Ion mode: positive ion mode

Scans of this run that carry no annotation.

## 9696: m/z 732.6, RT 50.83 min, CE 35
mz 453.1 intens 2
mz 454.3 intens 1
mz 519.5 intens 2
mz 520.4 intens 3
mz 534.4 intens 2
mz 552.5 intens 11
mz 570.4 intens 100
mz 714.5 intens 3

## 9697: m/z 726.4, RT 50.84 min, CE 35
mz 404.4 intens 29
mz 417.5 intens 8
mz 437.5 intens 8
mz 469.4 intens 9
mz 529.4 intens 45
mz 537.7 intens 9
mz 547.4 intens 12
mz 552.6 intens 9
mz 569.4 intens 12
mz 608.5 intens 21
mz 609.5 intens 100
mz 612.5 intens 8
mz 613.5 intens 20
mz 614.4 intens 11
mz 627.6 intens 31
mz 628.6 intens 7
mz 658.8 intens 9
mz 673.0 intens 24
mz 689.4 intens 14
mz 691.6 intens 11
mz 707.5 intens 24
mz 708.3 intens 18

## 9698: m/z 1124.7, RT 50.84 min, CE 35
mz 863.4 intens 2
mz 864.6 intens 2
mz 882.6 intens 1
mz 912.5 intens 1
mz 949.6 intens 1
mz 994.6 intens 5
mz 995.6 intens 6
mz 1037.7 intens 3
mz 1038.6 intens 3
mz 1062.8 intens 2
mz 1065.6 intens 64
mz 1066.6 intens 100
mz 1067.6 intens 3
mz 1095.7 intens 2
mz 1096.7 intens 3
mz 1105.7 intens 15
mz 1106.7 intens 24

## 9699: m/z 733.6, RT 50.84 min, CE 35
mz 406.7 intens 2
mz 454.3 intens 3
mz 455.0 intens 2
mz 505.0 intens 2
mz 507.4 intens 2
mz 520.9 intens 10
mz 546.8 intens 2
mz 547.5 intens 2
mz 553.4 intens 9
mz 570.7 intens 33
mz 571.5 intens 100
mz 591.3 intens 3
mz 592.6 intens 3
mz 602.6 intens 5
mz 615.5 intens 4
mz 621.4 intens 3
mz 650.1 intens 2
mz 673.6 intens 4
mz 701.4 intens 2
mz 706.3 intens 2
mz 713.5 intens 3
mz 715.4 intens 17

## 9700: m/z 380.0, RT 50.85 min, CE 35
mz 311.9 intens 100

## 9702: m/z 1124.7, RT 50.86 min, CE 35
mz 863.5 intens 2
mz 864.7 intens 2
mz 898.6 intens 1
mz 948.7 intens 1
mz 949.7 intens 1
mz 994.6 intens 7
mz 995.6 intens 7
mz 1037.6 intens 3
mz 1038.7 intens 4
mz 1061.7 intens 1
mz 1062.7 intens 2
mz 1065.7 intens 85
mz 1066.6 intens 100
mz 1067.7 intens 2
mz 1095.6 intens 2
mz 1096.6 intens 3
mz 1105.7 intens 20
mz 1106.7 intens 23

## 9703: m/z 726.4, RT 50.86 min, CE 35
mz 263.1 intens 7
mz 377.2 intens 8
mz 404.2 intens 7
mz 442.3 intens 8
mz 451.4 intens 7
mz 472.5 intens 7
mz 487.3 intens 10
mz 498.4 intens 5
mz 524.6 intens 8
mz 526.3 intens 9
mz 529.4 intens 19
mz 532.8 intens 6
mz 595.7 intens 6
mz 607.5 intens 6
mz 609.2 intens 100
mz 609.9 intens 7
mz 662.7 intens 31
mz 672.4 intens 9
mz 679.4 intens 6
mz 689.7 intens 6
mz 707.4 intens 16
mz 716.4 intens 10

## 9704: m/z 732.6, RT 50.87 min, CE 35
mz 453.2 intens 4
mz 454.3 intens 1
mz 519.4 intens 4
mz 520.5 intens 4
mz 552.4 intens 12
mz 570.4 intens 100
mz 619.4 intens 1
mz 714.6 intens 1

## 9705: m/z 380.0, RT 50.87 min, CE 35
mz 311.9 intens 100

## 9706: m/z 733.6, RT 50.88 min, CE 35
mz 321.3 intens 4
mz 371.2 intens 3
mz 372.2 intens 4
mz 379.2 intens 4
mz 407.4 intens 4
mz 448.5 intens 4
mz 453.4 intens 3
mz 493.1 intens 3
mz 501.6 intens 5
mz 507.7 intens 5
mz 509.6 intens 3
mz 520.1 intens 3
mz 521.4 intens 3
mz 535.2 intens 3
mz 538.2 intens 3
mz 553.5 intens 9
mz 561.6 intens 3
mz 570.3 intens 14
mz 571.5 intens 100
mz 612.3 intens 5
mz 636.3 intens 4
mz 715.8 intens 8

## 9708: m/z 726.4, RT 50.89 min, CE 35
mz 378.2 intens 11
mz 389.6 intens 11
mz 456.4 intens 6
mz 475.8 intens 9
mz 515.3 intens 10
mz 521.7 intens 6
mz 527.1 intens 8
mz 529.5 intens 50
mz 561.1 intens 6
mz 580.8 intens 7
mz 608.0 intens 5
mz 609.4 intens 100
mz 613.5 intens 13
mz 626.3 intens 5
mz 627.5 intens 18
mz 628.6 intens 13
mz 662.3 intens 6
mz 665.7 intens 7
mz 673.3 intens 31
mz 690.5 intens 7
mz 707.7 intens 10
mz 708.5 intens 13

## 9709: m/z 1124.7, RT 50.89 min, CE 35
mz 863.4 intens 3
mz 864.5 intens 3
mz 898.6 intens 2
mz 899.5 intens 2
mz 949.7 intens 1
mz 994.5 intens 8
mz 995.6 intens 7
mz 1037.7 intens 3
mz 1038.8 intens 4
mz 1061.7 intens 1
mz 1062.8 intens 1
mz 1065.7 intens 99
mz 1066.6 intens 100
mz 1067.6 intens 2
mz 1095.6 intens 4
mz 1096.7 intens 4
mz 1105.7 intens 22
mz 1106.6 intens 28

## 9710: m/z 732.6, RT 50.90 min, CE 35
mz 453.3 intens 2
mz 454.3 intens 3
mz 519.3 intens 3
mz 520.4 intens 3
mz 534.5 intens 1
mz 552.0 intens 1
mz 552.6 intens 12
mz 570.3 intens 100
mz 571.3 intens 2
mz 686.2 intens 1
mz 714.3 intens 4
mz 715.3 intens 2

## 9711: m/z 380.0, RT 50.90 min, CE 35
mz 312.0 intens 100

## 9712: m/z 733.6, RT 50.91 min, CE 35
mz 291.4 intens 4
mz 329.0 intens 7
mz 426.3 intens 4
mz 448.3 intens 7
mz 455.1 intens 7
mz 493.6 intens 5
mz 521.1 intens 18
mz 549.0 intens 4
mz 553.6 intens 20
mz 570.8 intens 64
mz 571.4 intens 100
mz 601.4 intens 3
mz 611.8 intens 4
mz 613.5 intens 4
mz 621.1 intens 7
mz 621.9 intens 9
mz 623.0 intens 5
mz 639.7 intens 6
mz 642.6 intens 5
mz 689.5 intens 6
mz 701.7 intens 7
mz 715.5 intens 19

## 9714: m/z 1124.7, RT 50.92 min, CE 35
mz 863.5 intens 2
mz 864.6 intens 2
mz 898.7 intens 1
mz 899.7 intens 1
mz 949.7 intens 1
mz 994.6 intens 3
mz 995.6 intens 8
mz 1037.7 intens 2
mz 1038.6 intens 4
mz 1062.7 intens 1
mz 1065.8 intens 61
mz 1066.7 intens 100
mz 1067.6 intens 2
mz 1095.7 intens 2
mz 1096.7 intens 4
mz 1105.7 intens 10
mz 1106.6 intens 28

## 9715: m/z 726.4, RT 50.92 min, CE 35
mz 261.2 intens 5
mz 279.4 intens 4
mz 335.3 intens 4
mz 337.2 intens 5
mz 475.6 intens 4
mz 476.6 intens 3
mz 529.4 intens 24
mz 553.3 intens 4
mz 570.7 intens 5
mz 579.4 intens 8
mz 585.4 intens 9
mz 608.3 intens 18
mz 609.3 intens 100
mz 613.7 intens 15
mz 614.4 intens 8
mz 627.6 intens 6
mz 666.0 intens 6
mz 673.6 intens 11
mz 690.6 intens 5
mz 691.5 intens 3
mz 707.3 intens 13
mz 708.7 intens 11

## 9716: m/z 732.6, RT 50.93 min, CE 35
mz 359.3 intens 1
mz 452.3 intens 1
mz 453.3 intens 9
mz 454.2 intens 10
mz 500.4 intens 2
mz 502.2 intens 1
mz 519.3 intens 5
mz 520.3 intens 15
mz 521.0 intens 2
mz 534.3 intens 1
mz 552.5 intens 14
mz 557.2 intens 1
mz 570.3 intens 100
mz 591.8 intens 1
mz 705.2 intens 1
mz 713.6 intens 2
mz 714.5 intens 4
mz 715.4 intens 1

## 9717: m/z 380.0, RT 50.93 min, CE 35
mz 311.9 intens 100

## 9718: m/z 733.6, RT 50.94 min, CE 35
mz 251.3 intens 9
mz 378.3 intens 4
mz 389.2 intens 6
mz 453.9 intens 6
mz 479.5 intens 5
mz 520.3 intens 14
mz 521.4 intens 7
mz 530.5 intens 4
mz 535.2 intens 4
mz 552.7 intens 8
mz 553.4 intens 6
mz 570.6 intens 37
mz 571.5 intens 100
mz 621.4 intens 5
mz 659.4 intens 4
mz 674.0 intens 5
mz 675.4 intens 7
mz 679.6 intens 4
mz 697.5 intens 5
mz 702.4 intens 4
mz 715.5 intens 32
mz 716.4 intens 16

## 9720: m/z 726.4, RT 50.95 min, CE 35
mz 291.4 intens 14
mz 309.2 intens 11
mz 335.7 intens 23
mz 336.7 intens 8
mz 409.3 intens 10
mz 417.4 intens 10
mz 442.6 intens 8
mz 471.2 intens 11
mz 489.5 intens 19
mz 511.6 intens 29
mz 515.5 intens 10
mz 529.4 intens 71
mz 560.6 intens 9
mz 608.5 intens 28
mz 609.4 intens 100
mz 613.5 intens 13
mz 673.5 intens 23
mz 683.6 intens 10
mz 690.6 intens 10
mz 707.6 intens 31
mz 708.6 intens 32
mz 709.8 intens 10

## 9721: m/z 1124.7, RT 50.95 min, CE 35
mz 863.5 intens 1
mz 864.5 intens 2
mz 898.6 intens 2
mz 899.6 intens 2
mz 994.6 intens 4
mz 995.6 intens 7
mz 1037.6 intens 2
mz 1038.7 intens 4
mz 1061.7 intens 1
mz 1062.7 intens 1
mz 1065.7 intens 56
mz 1066.7 intens 100
mz 1067.7 intens 2
mz 1095.6 intens 2
mz 1096.8 intens 5
mz 1105.7 intens 12
mz 1106.6 intens 25

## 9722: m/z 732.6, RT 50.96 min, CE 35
mz 263.1 intens 1
mz 403.4 intens 2
mz 419.0 intens 1
mz 453.3 intens 10
mz 454.2 intens 10
mz 474.2 intens 1
mz 503.5 intens 1
mz 519.2 intens 3
mz 520.4 intens 14
mz 521.4 intens 2
mz 552.4 intens 11
mz 570.4 intens 100
mz 571.2 intens 2
mz 591.5 intens 1
mz 605.3 intens 2
mz 670.9 intens 1
mz 678.9 intens 1
mz 704.5 intens 1
mz 713.8 intens 5
mz 714.7 intens 6
mz 715.6 intens 1
mz 716.4 intens 2

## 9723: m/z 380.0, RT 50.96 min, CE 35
mz 311.9 intens 100

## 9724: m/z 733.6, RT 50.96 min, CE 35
mz 267.1 intens 5
mz 390.6 intens 7
mz 395.1 intens 5
mz 454.4 intens 13
mz 481.2 intens 6
mz 520.5 intens 5
mz 521.4 intens 14
mz 535.2 intens 6
mz 551.2 intens 5
mz 553.6 intens 7
mz 570.4 intens 28
mz 571.3 intens 100
mz 592.7 intens 6
mz 612.3 intens 9
mz 623.6 intens 8
mz 633.4 intens 6
mz 635.4 intens 6
mz 647.2 intens 6
mz 653.5 intens 6
mz 702.3 intens 4
mz 715.4 intens 9
mz 733.2 intens 7

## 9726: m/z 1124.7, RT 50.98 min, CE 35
mz 863.5 intens 1
mz 864.6 intens 2
mz 898.5 intens 1
mz 899.6 intens 1
mz 994.6 intens 3
mz 995.6 intens 9
mz 1037.8 intens 3
mz 1038.7 intens 4
mz 1062.5 intens 3
mz 1065.6 intens 53
mz 1066.6 intens 100
mz 1067.4 intens 2
mz 1095.6 intens 2
mz 1096.6 intens 3
mz 1105.6 intens 10
mz 1106.6 intens 26

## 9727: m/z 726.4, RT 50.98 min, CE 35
mz 414.1 intens 9
mz 469.4 intens 22
mz 477.4 intens 9
mz 502.9 intens 13
mz 599.5 intens 9
mz 608.4 intens 28
mz 609.3 intens 100
mz 612.4 intens 15
mz 613.4 intens 36
mz 624.5 intens 12
mz 627.6 intens 39
mz 628.6 intens 9
mz 650.4 intens 9
mz 651.3 intens 17
mz 665.2 intens 17
mz 679.3 intens 13
mz 690.4 intens 12
mz 697.5 intens 14
mz 707.5 intens 28
mz 708.5 intens 16
mz 710.8 intens 21
mz 719.7 intens 8

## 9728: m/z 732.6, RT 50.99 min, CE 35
mz 356.0 intens 1
mz 451.3 intens 2
mz 453.4 intens 17
mz 454.4 intens 7
mz 455.4 intens 2
mz 507.1 intens 1
mz 519.4 intens 9
mz 520.5 intens 13
mz 521.4 intens 4
mz 552.3 intens 9
mz 560.4 intens 2
mz 563.2 intens 2
mz 570.4 intens 100
mz 571.4 intens 1
mz 611.5 intens 3
mz 620.5 intens 3
mz 622.0 intens 1
mz 649.6 intens 2
mz 686.2 intens 2
mz 696.5 intens 1
mz 714.6 intens 14
mz 724.0 intens 3

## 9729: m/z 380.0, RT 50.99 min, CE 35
mz 311.9 intens 100

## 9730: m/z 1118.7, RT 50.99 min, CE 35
mz 588.5 intens 13
mz 672.4 intens 13
mz 684.8 intens 25
mz 716.6 intens 18
mz 736.5 intens 25
mz 745.2 intens 21
mz 816.9 intens 18
mz 861.4 intens 15
mz 877.4 intens 32
mz 897.0 intens 31
mz 962.8 intens 30
mz 981.9 intens 22
mz 989.7 intens 17
mz 1007.8 intens 36
mz 1013.6 intens 17
mz 1061.5 intens 20
mz 1075.6 intens 36
mz 1089.7 intens 43
mz 1090.8 intens 38
mz 1091.9 intens 100
mz 1100.7 intens 19
mz 1103.9 intens 25

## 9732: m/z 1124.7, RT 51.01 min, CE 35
mz 863.5 intens 2
mz 864.6 intens 1
mz 898.6 intens 1
mz 899.7 intens 1
mz 994.5 intens 8
mz 995.7 intens 7
mz 1037.6 intens 3
mz 1038.7 intens 4
mz 1061.6 intens 1
mz 1062.8 intens 2
mz 1065.7 intens 95
mz 1066.6 intens 100
mz 1067.6 intens 1
mz 1095.6 intens 3
mz 1096.7 intens 3
mz 1105.7 intens 24
mz 1106.7 intens 25

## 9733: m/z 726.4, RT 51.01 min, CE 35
mz 298.4 intens 3
mz 338.0 intens 3
mz 467.6 intens 3
mz 472.9 intens 9
mz 486.4 intens 3
mz 529.3 intens 26
mz 530.0 intens 10
mz 543.5 intens 3
mz 578.4 intens 3
mz 608.1 intens 11
mz 609.1 intens 100
mz 613.7 intens 6
mz 628.7 intens 4
mz 643.3 intens 8
mz 654.4 intens 5
mz 667.2 intens 3
mz 673.3 intens 24
mz 703.5 intens 11
mz 706.0 intens 3
mz 707.7 intens 11
mz 708.4 intens 8
mz 709.5 intens 3

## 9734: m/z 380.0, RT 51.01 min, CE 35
mz 311.9 intens 100

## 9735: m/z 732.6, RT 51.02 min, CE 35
mz 259.2 intens 2
mz 333.2 intens 2
mz 370.9 intens 2
mz 390.4 intens 2
mz 396.3 intens 1
mz 453.2 intens 16
mz 454.3 intens 9
mz 519.2 intens 4
mz 520.3 intens 11
mz 521.4 intens 3
mz 547.2 intens 2
mz 552.4 intens 5
mz 569.9 intens 9
mz 570.5 intens 100
mz 591.5 intens 2
mz 611.3 intens 4
mz 615.1 intens 2
mz 620.6 intens 1
mz 634.5 intens 1
mz 646.4 intens 2
mz 714.5 intens 10
mz 715.3 intens 4

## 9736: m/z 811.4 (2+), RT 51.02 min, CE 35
mz 665.8 intens 7
mz 666.5 intens 7
mz 680.1 intens 47
mz 681.0 intens 8
mz 722.7 intens 14
mz 727.7 intens 4
mz 736.6 intens 100
mz 737.5 intens 18
mz 788.1 intens 16
mz 788.9 intens 4
mz 792.9 intens 4
mz 793.6 intens 8
mz 802.1 intens 3
mz 994.4 intens 3
mz 995.4 intens 3
mz 1065.5 intens 8
mz 1066.5 intens 5
mz 1164.5 intens 16
mz 1165.6 intens 11
mz 1166.6 intens 3
mz 1221.6 intens 5
mz 1222.6 intens 5

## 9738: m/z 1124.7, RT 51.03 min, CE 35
mz 864.5 intens 2
mz 898.6 intens 1
mz 899.6 intens 1
mz 949.8 intens 1
mz 994.6 intens 3
mz 995.6 intens 6
mz 1037.8 intens 3
mz 1038.6 intens 3
mz 1062.8 intens 2
mz 1065.6 intens 42
mz 1066.6 intens 100
mz 1067.5 intens 1
mz 1095.7 intens 2
mz 1096.7 intens 4
mz 1105.6 intens 7
mz 1106.6 intens 28

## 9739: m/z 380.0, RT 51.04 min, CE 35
mz 312.0 intens 100

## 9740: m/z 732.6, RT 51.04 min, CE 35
mz 447.1 intens 3
mz 448.9 intens 3
mz 453.3 intens 19
mz 454.4 intens 20
mz 462.3 intens 3
mz 497.3 intens 3
mz 519.5 intens 3
mz 520.4 intens 23
mz 521.2 intens 3
mz 540.6 intens 4
mz 552.4 intens 10
mz 569.9 intens 7
mz 570.5 intens 100
mz 579.1 intens 3
mz 611.3 intens 3
mz 620.8 intens 3
mz 635.0 intens 3
mz 658.5 intens 4
mz 687.9 intens 3
mz 698.8 intens 3
mz 714.7 intens 19
mz 715.6 intens 3

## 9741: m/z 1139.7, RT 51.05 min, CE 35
mz 914.5 intens 2
mz 1010.0 intens 1
mz 1010.7 intens 2
mz 1053.5 intens 2
mz 1081.5 intens 100
mz 1082.4 intens 3
mz 1111.6 intens 3
mz 1121.6 intens 38
mz 1122.6 intens 1

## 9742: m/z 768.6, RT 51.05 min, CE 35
mz 288.3 intens 5
mz 301.4 intens 4
mz 335.3 intens 6
mz 337.2 intens 7
mz 412.3 intens 7
mz 540.3 intens 18
mz 541.2 intens 15
mz 553.6 intens 6
mz 559.3 intens 7
mz 560.4 intens 6
mz 571.4 intens 29
mz 589.4 intens 100
mz 613.4 intens 5
mz 627.2 intens 5
mz 628.7 intens 4
mz 651.2 intens 4
mz 655.4 intens 64
mz 656.6 intens 14
mz 670.7 intens 11
mz 724.6 intens 6
mz 733.3 intens 4
mz 740.6 intens 5

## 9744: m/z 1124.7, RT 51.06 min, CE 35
mz 863.5 intens 3
mz 864.5 intens 2
mz 881.5 intens 1
mz 898.5 intens 2
mz 899.5 intens 1
mz 948.8 intens 1
mz 994.6 intens 7
mz 995.6 intens 7
mz 1037.6 intens 3
mz 1038.7 intens 5
mz 1061.7 intens 1
mz 1062.7 intens 1
mz 1065.7 intens 93
mz 1066.7 intens 100
mz 1067.6 intens 2
mz 1095.6 intens 3
mz 1096.7 intens 4
mz 1105.7 intens 21
mz 1106.7 intens 25

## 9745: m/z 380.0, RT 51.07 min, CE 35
mz 311.9 intens 100

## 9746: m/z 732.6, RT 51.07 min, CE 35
mz 249.7 intens 3
mz 318.5 intens 2
mz 344.4 intens 2
mz 400.4 intens 4
mz 409.7 intens 2
mz 449.3 intens 2
mz 453.2 intens 10
mz 454.3 intens 18
mz 519.3 intens 10
mz 520.4 intens 10
mz 534.4 intens 6
mz 541.4 intens 2
mz 549.5 intens 2
mz 552.4 intens 11
mz 563.1 intens 2
mz 570.4 intens 100
mz 591.5 intens 5
mz 611.3 intens 7
mz 686.4 intens 3
mz 702.8 intens 4
mz 714.5 intens 9
mz 715.4 intens 9

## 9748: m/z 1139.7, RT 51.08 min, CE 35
mz 914.6 intens 1
mz 1010.5 intens 4
mz 1053.6 intens 2
mz 1081.6 intens 100
mz 1082.4 intens 2
mz 1111.5 intens 3
mz 1121.6 intens 41
mz 1122.6 intens 1

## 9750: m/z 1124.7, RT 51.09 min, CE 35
mz 863.5 intens 2
mz 864.6 intens 2
mz 899.5 intens 2
mz 967.6 intens 1
mz 994.5 intens 4
mz 995.5 intens 7
mz 1021.7 intens 1
mz 1037.7 intens 2
mz 1038.6 intens 4
mz 1061.6 intens 1
mz 1062.9 intens 2
mz 1065.7 intens 56
mz 1066.7 intens 100
mz 1067.6 intens 2
mz 1095.8 intens 2
mz 1096.7 intens 4
mz 1105.6 intens 11
mz 1106.6 intens 26

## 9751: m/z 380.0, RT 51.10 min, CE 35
mz 311.9 intens 100

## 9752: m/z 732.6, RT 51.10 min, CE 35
mz 362.4 intens 2
mz 453.5 intens 7
mz 455.1 intens 2
mz 477.4 intens 2
mz 503.6 intens 2
mz 504.4 intens 2
mz 505.6 intens 2
mz 507.2 intens 1
mz 520.5 intens 2
mz 535.1 intens 2
mz 552.5 intens 16
mz 570.5 intens 100
mz 581.2 intens 2
mz 584.2 intens 2
mz 599.7 intens 2
mz 611.3 intens 2
mz 615.7 intens 3
mz 702.8 intens 2
mz 704.3 intens 2
mz 714.5 intens 7
mz 715.2 intens 2
mz 716.4 intens 1

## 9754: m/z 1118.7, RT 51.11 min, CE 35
mz 505.6 intens 16
mz 650.4 intens 19
mz 833.5 intens 27
mz 863.5 intens 17
mz 865.6 intens 19
mz 877.5 intens 26
mz 890.2 intens 15
mz 890.8 intens 15
mz 896.4 intens 16
mz 910.9 intens 23
mz 916.8 intens 21
mz 961.5 intens 14
mz 962.7 intens 20
mz 1013.7 intens 38
mz 1020.3 intens 18
mz 1033.6 intens 17
mz 1047.8 intens 17
mz 1050.9 intens 28
mz 1061.8 intens 39
mz 1089.8 intens 46
mz 1090.4 intens 29
mz 1091.7 intens 100

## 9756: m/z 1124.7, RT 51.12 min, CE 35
mz 863.4 intens 2
mz 864.6 intens 2
mz 881.5 intens 1
mz 898.5 intens 2
mz 899.6 intens 1
mz 948.6 intens 1
mz 949.6 intens 1
mz 994.6 intens 8
mz 995.6 intens 7
mz 1037.7 intens 4
mz 1038.7 intens 4
mz 1061.6 intens 1
mz 1062.8 intens 2
mz 1065.7 intens 93
mz 1066.6 intens 100
mz 1067.7 intens 1
mz 1095.6 intens 3
mz 1096.7 intens 4
mz 1105.7 intens 24
mz 1106.6 intens 25

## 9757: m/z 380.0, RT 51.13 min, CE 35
mz 311.9 intens 100

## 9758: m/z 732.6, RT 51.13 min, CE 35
mz 254.7 intens 3
mz 334.3 intens 3
mz 343.1 intens 3
mz 373.2 intens 4
mz 453.2 intens 16
mz 454.4 intens 4
mz 481.3 intens 2
mz 519.2 intens 7
mz 520.3 intens 4
mz 534.5 intens 4
mz 545.5 intens 2
mz 549.4 intens 3
mz 552.5 intens 14
mz 570.3 intens 100
mz 571.3 intens 2
mz 611.9 intens 3
mz 622.5 intens 5
mz 686.5 intens 3
mz 704.3 intens 8
mz 714.4 intens 13
mz 715.5 intens 10
mz 724.1 intens 3

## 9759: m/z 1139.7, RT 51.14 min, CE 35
mz 914.6 intens 1
mz 1010.1 intens 1
mz 1010.7 intens 3
mz 1053.6 intens 3
mz 1081.6 intens 100
mz 1082.5 intens 3
mz 1111.7 intens 3
mz 1121.6 intens 36

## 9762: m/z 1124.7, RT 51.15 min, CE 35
mz 863.5 intens 2
mz 864.6 intens 2
mz 882.6 intens 1
mz 898.5 intens 1
mz 899.6 intens 2
mz 949.7 intens 1
mz 994.5 intens 6
mz 995.6 intens 7
mz 1037.6 intens 3
mz 1038.7 intens 3
mz 1062.8 intens 2
mz 1065.7 intens 61
mz 1066.6 intens 100
mz 1067.6 intens 1
mz 1095.6 intens 2
mz 1096.6 intens 4
mz 1105.7 intens 14
mz 1106.6 intens 25

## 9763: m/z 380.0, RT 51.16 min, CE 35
mz 312.0 intens 100

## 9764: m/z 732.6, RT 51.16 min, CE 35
mz 454.3 intens 3
mz 466.6 intens 1
mz 502.2 intens 1
mz 507.6 intens 1
mz 519.3 intens 2
mz 520.3 intens 2
mz 535.5 intens 2
mz 547.4 intens 1
mz 552.0 intens 7
mz 552.7 intens 3
mz 564.6 intens 1
mz 566.6 intens 2
mz 569.8 intens 6
mz 570.5 intens 100
mz 620.4 intens 3
mz 621.1 intens 1
mz 622.0 intens 2
mz 653.7 intens 2
mz 658.3 intens 4
mz 704.4 intens 1
mz 714.6 intens 9
mz 715.5 intens 4

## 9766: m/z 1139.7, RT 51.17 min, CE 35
mz 914.5 intens 1
mz 1010.6 intens 4
mz 1053.6 intens 3
mz 1081.6 intens 100
mz 1082.5 intens 3
mz 1111.5 intens 3
mz 1121.0 intens 4
mz 1121.6 intens 37

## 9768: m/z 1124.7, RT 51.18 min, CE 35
mz 863.6 intens 2
mz 864.5 intens 2
mz 898.6 intens 2
mz 899.6 intens 1
mz 949.6 intens 1
mz 994.6 intens 6
mz 995.7 intens 7
mz 1037.6 intens 3
mz 1038.7 intens 4
mz 1061.7 intens 2
mz 1062.7 intens 2
mz 1065.6 intens 79
mz 1066.6 intens 100
mz 1067.7 intens 2
mz 1095.6 intens 3
mz 1096.7 intens 4
mz 1105.6 intens 16
mz 1106.6 intens 25

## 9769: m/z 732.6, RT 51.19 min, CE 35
mz 270.4 intens 1
mz 450.9 intens 2
mz 516.4 intens 3
mz 520.4 intens 2
mz 545.4 intens 1
mz 549.3 intens 2
mz 552.4 intens 11
mz 553.0 intens 2
mz 567.0 intens 1
mz 570.4 intens 100
mz 591.2 intens 3
mz 611.1 intens 2
mz 612.3 intens 2
mz 622.5 intens 1
mz 644.6 intens 2
mz 658.7 intens 2
mz 678.4 intens 2
mz 704.1 intens 4
mz 710.3 intens 3
mz 714.6 intens 5
mz 715.2 intens 3
mz 718.6 intens 2

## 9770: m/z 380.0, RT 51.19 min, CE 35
mz 311.9 intens 100

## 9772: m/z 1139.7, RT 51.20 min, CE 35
mz 914.6 intens 2
mz 1010.5 intens 4
mz 1053.7 intens 3
mz 1081.5 intens 100
mz 1082.5 intens 2
mz 1111.6 intens 3
mz 1120.9 intens 2
mz 1121.6 intens 37
